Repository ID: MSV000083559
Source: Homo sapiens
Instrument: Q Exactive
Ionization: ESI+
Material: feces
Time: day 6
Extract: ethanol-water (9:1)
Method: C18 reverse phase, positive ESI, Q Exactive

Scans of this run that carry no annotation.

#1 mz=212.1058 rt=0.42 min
m/z (Th): 195.0766, 125.0711, 149.0600, 70.0655, 105.0336, 112.0870, 196.0800, 153.0660, 195.1125, 126.0551, 150.0635, 123.0553
abundance: 999, 336, 291, 275, 169, 152, 108, 104, 96, 41, 38, 36

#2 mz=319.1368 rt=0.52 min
m/z (Th): 319.1361, 141.0547, 109.0286, 85.0286, 188.0542, 157.0497, 173.0124, 191.0227, 145.0495, 127.0389, 97.0284, 125.0232
abundance: 999, 905, 409, 196, 119, 106, 100, 98, 94, 79, 60, 58

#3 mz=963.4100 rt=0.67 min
m/z (Th): 138.0550, 168.0658, 204.0875, 366.1382, 126.0548, 186.0760, 233.1494, 144.0657, 401.3772, 438.3111, 436.9736, 217.8510, 140.0928, 70.9946
abundance: 999, 534, 492, 365, 346, 250, 75, 60, 52, 46, 46, 45, 44, 38

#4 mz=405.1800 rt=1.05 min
m/z (Th): 245.0698, 217.0755, 199.0642, 227.0589, 263.0810, 246.0730, 359.1750, 341.1647, 140.0687, 323.1533, 200.0681, 235.0861, 218.0790
abundance: 999, 494, 394, 150, 133, 111, 71, 55, 55, 48, 47, 46, 43

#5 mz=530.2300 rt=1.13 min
m/z (Th): 137.0600, 167.0705, 140.0686, 303.1223, 315.1227, 138.0628, 474.8644, 79.0681
abundance: 999, 883, 353, 82, 53, 43, 42, 39

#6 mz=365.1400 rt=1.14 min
m/z (Th): 365.1364, 303.0862, 151.0391, 304.0905, 140.0686, 188.0704, 119.0494, 152.0434, 93.8857, 139.0386, 57.0704, 95.0799
abundance: 999, 399, 234, 93, 66, 64, 56, 55, 54, 53, 48, 46

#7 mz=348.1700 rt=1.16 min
m/z (Th): 151.0756, 85.0286, 152.0789, 169.0850, 145.0492, 303.0872
abundance: 999, 173, 109, 73, 43, 42

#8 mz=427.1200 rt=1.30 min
m/z (Th): 427.1195, 140.0685, 225.1097, 137.0598, 268.0570, 285.7954, 246.1362, 73.0288, 214.9963, 224.9067, 202.0291
abundance: 999, 500, 378, 81, 77, 58, 55, 55, 51, 50, 47

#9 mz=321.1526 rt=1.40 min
m/z (Th): 303.1412, 321.1530, 304.1438, 247.0481
abundance: 999, 689, 144, 39

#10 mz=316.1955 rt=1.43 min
m/z (Th): 87.0442, 149.0599, 175.0967, 105.0336, 150.0633, 216.1234, 131.0704, 88.0475, 263.1490, 165.0547, 89.0599, 159.0654, 73.0288
abundance: 999, 970, 227, 161, 137, 116, 58, 54, 53, 43, 42, 31, 31

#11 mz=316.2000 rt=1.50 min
m/z (Th): 87.0442, 149.0599, 216.1234, 175.0967, 105.0336, 176.0908, 150.0632, 159.0654, 263.1491, 131.0704, 88.0476, 217.1268, 89.0598, 58.0657
abundance: 999, 606, 346, 227, 107, 86, 84, 70, 61, 60, 48, 43, 42, 34

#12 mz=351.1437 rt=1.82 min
m/z (Th): 283.0966, 239.1073, 351.1415, 315.1230, 87.0443, 333.1338, 255.1020, 120.0114, 70.0655, 225.0912, 209.0959, 303.1234, 205.0865, 271.0491, 211.1127, 293.1360, 284.0993, 299.0445
abundance: 999, 922, 872, 730, 581, 370, 260, 245, 240, 239, 228, 218, 212, 198, 188, 187, 182, 118

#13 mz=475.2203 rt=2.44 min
m/z (Th): 229.0974, 184.0759, 149.0599, 230.1007, 299.1385, 183.0914, 130.0652, 241.1338, 185.0794, 188.0706, 89.0598, 86.0966, 150.0639, 159.0920, 105.0336, 283.0259, 297.1592
abundance: 999, 423, 242, 153, 138, 118, 81, 48, 47, 46, 40, 34, 32, 32, 32, 31, 31

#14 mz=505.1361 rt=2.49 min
m/z (Th): 295.0486, 267.0540, 197.0123, 285.0642, 313.0587, 215.0231, 296.0525, 179.0015, 268.0576, 163.0276, 311.0793, 459.1340, 249.0420, 138.0552, 81.0701, 204.0870
abundance: 999, 681, 337, 141, 127, 113, 99, 99, 71, 49, 47, 46, 39, 38, 35, 34

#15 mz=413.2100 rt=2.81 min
m/z (Th): 413.2148, 197.0788, 125.0962, 133.1013, 99.0442, 211.0944, 95.0857, 107.0856, 81.0701, 111.0806, 209.1169, 95.0492, 93.0700, 123.0807, 109.0650, 267.1201, 83.0857, 183.1011
abundance: 999, 50, 48, 47, 41, 41, 34, 34, 27, 27, 25, 24, 24, 24, 24, 23, 22, 22

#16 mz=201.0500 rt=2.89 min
m/z (Th): 201.0466, 166.0779, 105.0336, 165.0700, 167.0812, 191.0592, 183.0806, 157.0517, 128.9507, 133.0173, 193.0764
abundance: 999, 788, 251, 235, 122, 115, 61, 46, 34, 31, 27

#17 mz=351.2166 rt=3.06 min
m/z (Th): 351.2137, 149.0600, 95.0856, 113.0597, 333.2043, 99.0442, 93.0701, 81.0701, 125.0961, 105.0336, 107.0856, 111.0806, 123.0806, 109.0649, 83.0858, 121.1015, 173.0806, 109.1013
abundance: 999, 103, 60, 58, 57, 48, 45, 44, 44, 43, 42, 41, 41, 40, 38, 35, 34, 33

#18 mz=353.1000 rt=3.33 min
m/z (Th): 353.1001, 81.0700
abundance: 999, 6

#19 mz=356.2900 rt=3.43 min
m/z (Th): 95.0856, 81.0701, 93.0700, 293.2111, 109.1012, 107.0857, 121.1012, 97.0649, 67.0547, 125.0964, 168.1018, 99.0806, 321.2062, 119.0858, 123.0806, 356.2934, 133.1016, 111.0805
abundance: 999, 796, 743, 736, 653, 638, 606, 493, 490, 483, 482, 462, 458, 440, 439, 423, 409, 397

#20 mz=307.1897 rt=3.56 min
m/z (Th): 307.1879, 73.0652, 127.1119, 109.1013, 289.1787, 227.1645, 134.0966, 209.1539, 151.1119, 81.0701, 261.1851, 55.0548, 150.0913, 95.0856, 93.0700, 123.0807, 290.2115, 57.0705
abundance: 999, 670, 521, 508, 377, 325, 317, 310, 183, 155, 146, 145, 137, 136, 132, 131, 127, 127

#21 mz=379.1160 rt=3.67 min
m/z (Th): 379.1157, 95.0856, 107.0856, 81.0701, 109.1013, 99.0442, 93.0702, 149.0603, 67.0547, 119.0860, 69.0702, 133.1016, 121.1014, 105.0338, 83.0858, 89.0598, 135.1167, 123.0805
abundance: 999, 125, 92, 87, 84, 78, 76, 75, 74, 69, 66, 64, 63, 58, 56, 54, 53, 51

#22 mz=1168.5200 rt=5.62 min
m/z (Th): 299.1387, 286.1309, 584.2637, 300.1418, 287.1350, 585.2675, 271.1081
abundance: 999, 319, 148, 88, 48, 42, 32

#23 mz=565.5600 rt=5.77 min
m/z (Th): 282.2786, 310.3098, 264.2686, 281.2949, 309.3271, 299.3058, 327.3392, 311.3147, 283.2810, 300.3081, 57.0705, 236.2374, 565.5672, 95.0853, 71.0860, 149.0962, 85.1014, 81.0701
abundance: 999, 910, 484, 314, 296, 270, 208, 179, 165, 94, 85, 52, 43, 40, 36, 36, 34, 34

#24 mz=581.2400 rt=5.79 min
m/z (Th): 283.1075, 241.0972, 253.0971, 282.2790, 295.1073, 299.1376, 284.1109, 281.2945, 297.1220, 537.5336, 299.3057, 225.1032, 240.0895, 296.1104, 254.1011, 95.0855, 226.0738, 229.0973
abundance: 999, 665, 473, 427, 401, 272, 200, 158, 149, 102, 91, 51, 46, 46, 43, 40, 39, 39

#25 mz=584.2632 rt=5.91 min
m/z (Th): 299.1386, 286.1309, 300.1419, 227.1180, 287.1344, 271.1078, 584.2627, 271.1439, 269.1038, 211.0864
abundance: 999, 286, 121, 74, 45, 39, 37, 35, 34, 30

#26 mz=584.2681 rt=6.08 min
m/z (Th): 299.1389, 286.1313, 300.1420, 411.3619, 227.1190, 81.0701, 287.1342, 211.0874, 283.2826, 271.1447, 584.2652
abundance: 999, 283, 122, 73, 65, 50, 44, 39, 38, 36, 35

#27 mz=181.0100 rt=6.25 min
m/z (Th): 116.9721, 139.9881, 140.9960, 98.9613, 164.0821, 125.9724, 117.9809, 140.0820, 148.9620, 57.9354, 141.0662
abundance: 999, 957, 187, 93, 71, 57, 48, 39, 33, 31, 30

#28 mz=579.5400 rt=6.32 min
m/z (Th): 264.2685, 310.3091, 296.2568, 250.2523, 282.2788, 295.2740, 309.3260, 579.5465, 324.2889, 236.2375, 311.3136, 281.2947, 323.3055, 57.0704, 562.5548, 327.3375, 95.0858, 499.2124
abundance: 999, 398, 396, 346, 329, 212, 197, 196, 195, 148, 72, 64, 57, 55, 52, 47, 45, 45

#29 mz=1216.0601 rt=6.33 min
m/z (Th): 619.5281, 239.0952, 620.5286, 225.0439, 167.0554, 295.1046, 299.0613, 91.0573, 221.0846, 651.8734, 369.1245, 899.9423, 753.7603, 149.0456, 719.2433, 73.0471, 102.0381
abundance: 999, 328, 238, 171, 80, 73, 73, 69, 57, 47, 46, 44, 41, 40, 39, 35, 32

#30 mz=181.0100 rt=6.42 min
m/z (Th): 116.9721, 139.9881, 140.9962, 98.9614, 164.0822, 138.1026, 125.9724, 140.0821, 139.0980, 57.9354, 141.0661, 117.9798
abundance: 999, 938, 186, 104, 68, 58, 56, 53, 40, 36, 36, 36

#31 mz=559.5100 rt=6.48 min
m/z (Th): 559.5168, 59.0499, 138.0015, 391.3398
abundance: 999, 42, 42, 42

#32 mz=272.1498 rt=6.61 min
m/z (Th): 272.1507, 230.1405, 232.0700, 231.1243, 162.9978, 124.0871, 149.0710, 148.0870, 231.1441, 135.0028, 190.0978, 184.8886, 64.9779, 231.0875, 214.0967, 90.9771
abundance: 999, 458, 238, 219, 97, 63, 49, 44, 40, 24, 18, 17, 15, 15, 14, 14

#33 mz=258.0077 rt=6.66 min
m/z (Th): 87.9772, 104.0084, 190.0205, 147.0143, 80.9482, 105.0040, 90.9768, 148.0094
abundance: 999, 739, 232, 160, 142, 126, 105, 45

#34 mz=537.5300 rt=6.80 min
m/z (Th): 282.2785, 281.2947, 299.3059, 283.2825, 537.5281
abundance: 999, 267, 215, 161, 35

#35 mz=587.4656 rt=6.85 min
m/z (Th): 587.4643, 90.9769, 306.2781, 86.0839, 62.0607, 141.9581, 97.0392, 54.0806
abundance: 999, 47, 36, 30, 29, 28, 26, 25

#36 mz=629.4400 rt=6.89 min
m/z (Th): 264.2687, 561.4498, 90.9768, 562.4546, 282.2787, 252.2692, 59.0497, 81.0702, 57.0704
abundance: 999, 359, 140, 118, 106, 88, 78, 33, 33

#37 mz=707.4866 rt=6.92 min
m/z (Th): 639.4974, 640.4988, 90.9768, 59.0610, 59.0497, 399.2383, 657.0261
abundance: 999, 399, 304, 197, 41, 32, 31

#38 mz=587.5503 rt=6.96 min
m/z (Th): 587.5490, 285.2428, 283.2625, 505.5327, 337.2709, 507.6970, 54.9199, 278.7459, 109.1018, 58.9469, 131.0853
abundance: 999, 15, 14, 11, 10, 9, 9, 9, 8, 8, 8

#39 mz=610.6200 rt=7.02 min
m/z (Th): 282.2781, 310.3090, 281.2950, 309.3259, 565.5667, 299.3060, 327.3372, 311.3135, 283.2840, 566.5690, 328.3397, 310.2743, 592.6025, 284.2955, 282.3054, 300.3079, 95.0854, 91.0577
abundance: 999, 987, 392, 360, 347, 295, 236, 223, 208, 154, 54, 53, 49, 44, 42, 34, 33, 31

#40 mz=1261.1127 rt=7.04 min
m/z (Th): 644.5967, 639.4963, 645.6028, 640.5020, 534.2706, 477.8554, 706.3903, 663.5006, 368.0673, 164.0486
abundance: 999, 479, 350, 74, 39, 37, 35, 35, 34, 33

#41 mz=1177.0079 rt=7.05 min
m/z (Th): 560.5020, 639.4979, 561.5059, 640.5000, 587.5535, 559.5090, 730.1106, 764.5091
abundance: 999, 391, 275, 145, 49, 35, 32, 31

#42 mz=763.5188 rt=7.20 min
m/z (Th): 101.0712, 59.0610, 60.0449, 102.0745
abundance: 999, 342, 103, 31

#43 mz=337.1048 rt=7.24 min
m/z (Th): 337.1049, 90.9769, 158.9644, 226.9518, 213.1137, 172.0872, 184.8896, 64.9776
abundance: 999, 105, 67, 46, 16, 16, 6, 6

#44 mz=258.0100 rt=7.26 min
m/z (Th): 87.9772, 104.0085, 190.0199, 147.0145, 80.9482, 105.0039, 90.9771, 148.0097, 191.0147, 155.9646
abundance: 999, 706, 254, 158, 138, 124, 63, 54, 35, 35

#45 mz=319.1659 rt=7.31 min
m/z (Th): 319.1668, 82.9452, 184.8895, 64.9778, 80.9480, 90.9771, 272.8241, 213.1126, 110.9357, 86.0339
abundance: 999, 132, 99, 27, 24, 22, 15, 15, 15, 11

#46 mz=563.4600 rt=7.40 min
m/z (Th): 563.4609, 90.9767, 158.9644, 264.2679, 282.2785, 77.8796, 130.8866, 308.2907, 155.9010, 87.0443
abundance: 999, 317, 147, 69, 41, 32, 31, 29, 28, 27

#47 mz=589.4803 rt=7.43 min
m/z (Th): 589.4807, 308.2946, 90.9766, 405.9997, 505.0174, 527.2323, 95.0861, 428.5052, 80.9481, 104.0079, 54.9370, 62.0605
abundance: 999, 23, 18, 17, 15, 15, 15, 15, 14, 12, 11, 11

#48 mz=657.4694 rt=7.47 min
m/z (Th): 589.4809, 90.9769, 590.4837, 59.0498, 307.2631, 57.0705, 89.0600
abundance: 999, 437, 428, 156, 36, 36, 31

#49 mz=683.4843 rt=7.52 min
m/z (Th): 615.4966, 616.4997, 90.9768, 60.0449, 262.2543, 280.2636, 664.6237, 87.0443, 59.0498, 81.0701
abundance: 999, 417, 335, 118, 67, 58, 54, 43, 34, 33

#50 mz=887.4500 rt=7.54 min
m/z (Th): 226.9518, 90.9768, 158.9644, 265.2527, 95.0854, 109.1015
abundance: 999, 997, 568, 38, 35, 31

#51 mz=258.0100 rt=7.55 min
m/z (Th): 87.9772, 104.0084, 190.0198, 147.0142, 105.0036, 148.0096, 107.0604, 90.9770, 155.9644
abundance: 999, 726, 269, 144, 137, 79, 77, 32, 31

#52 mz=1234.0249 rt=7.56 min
m/z (Th): 641.5136, 615.4961, 642.5140, 616.4980, 1169.9915, 115.9214, 334.3243
abundance: 999, 951, 388, 275, 74, 64, 63

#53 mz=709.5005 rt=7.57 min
m/z (Th): 641.5127, 642.5175, 90.9767
abundance: 999, 436, 378

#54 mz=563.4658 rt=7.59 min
m/z (Th): 563.4650, 90.9768, 285.2424, 150.1478, 178.7944, 89.0598, 162.1832, 168.8515, 81.0152, 158.9646, 146.1345, 52.0126
abundance: 999, 137, 38, 32, 32, 32, 32, 30, 29, 29, 28, 22

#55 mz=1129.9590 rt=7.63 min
m/z (Th): 589.4818, 563.4645, 590.4855, 564.4680, 313.2713, 285.2411
abundance: 999, 487, 292, 123, 35, 33

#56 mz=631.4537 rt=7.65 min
m/z (Th): 563.4651, 90.9768, 564.4662, 158.9638, 226.9511, 59.0497, 563.3845, 457.3440, 345.8210, 592.2239, 435.0249, 507.9887, 377.7387, 138.9287, 81.0288, 101.9511, 57.0341
abundance: 999, 601, 353, 158, 90, 85, 72, 52, 49, 46, 45, 44, 44, 42, 41, 38, 32

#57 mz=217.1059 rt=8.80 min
m/z (Th): 217.1054, 149.0125, 177.0075, 194.9437, 173.0811, 131.0019, 167.0224, 155.0708, 157.0271, 111.0440, 195.0177, 176.9726, 183.1017, 129.0549, 176.9333, 89.0598, 128.9504, 65.0078
abundance: 999, 563, 414, 260, 195, 163, 148, 143, 135, 121, 99, 38, 38, 35, 30, 28, 27, 21

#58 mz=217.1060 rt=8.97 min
m/z (Th): 217.1055, 149.0123, 177.0074, 194.9439, 131.0018, 173.0818, 155.0707, 111.0440, 167.0230, 157.0262, 195.0186, 176.9730, 181.0869, 199.0966, 101.0602, 56.9653, 105.0338, 111.1177
abundance: 999, 616, 399, 288, 229, 199, 178, 150, 127, 94, 87, 47, 27, 26, 25, 25, 23, 22
